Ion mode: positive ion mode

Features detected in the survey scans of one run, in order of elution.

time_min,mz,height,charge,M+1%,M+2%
7.49,679.420,6.3e3,1,39,-
7.50,149.082,4.4e3,-,-,-
7.50,752.530,4.0e3,-,-,-
7.50,146.980,5.6e3,-,-,-
7.50,549.300,4.5e3,-,-,-
7.50,100.510,4.1e3,-,-,-
7.51,321.213,1.9e4,-,-,-
7.51,241.883,8.1e3,-,-,-
7.51,310.309,7.4e3,-,-,-
7.51,452.173,6.6e3,-,-,-
7.51,280.095,5.1e3,-,-,-
7.51,77.038,4.8e3,-,-,-
7.51,132.054,4.0e3,-,-,-
7.51,167.987,3.8e3,-,-,-
7.51,256.263,2.1e4,-,-,-
7.51,665.466,7.3e3,-,-,-
7.51,354.288,5.1e3,-,-,-
7.51,504.344,4.5e3,-,-,-
7.52,605.545,6.7e3,-,-,-
7.52,428.332,4.6e3,1,29,-
7.52,133.063,4.1e3,-,-,-
7.52,472.363,4.1e3,-,-,-
7.52,560.375,4.1e3,-,-,-
7.52,370.276,6.7e3,-,-,-
7.53,403.285,3.9e3,-,-,-
7.54,343.286,1.5e4,-,-,-
7.54,311.151,1.2e4,1,27,37
7.54,352.178,1.1e4,1,21,39
7.54,381.299,6.9e3,-,-,-
7.54,255.232,5.7e3,-,-,-
7.54,334.205,5.0e3,-,-,-
7.54,219.210,1.3e4,-,-,-
7.54,238.222,7.0e3,-,-,-
7.54,385.346,4.2e3,-,-,-
7.54,293.177,4.0e3,-,-,-
7.55,742.775,1.2e4,-,-,-
7.55,755.500,4.6e3,-,-,-
7.55,484.436,1.1e4,1,33,-
7.55,796.545,8.7e3,-,-,-
7.56,473.416,3.4e4,-,-,-
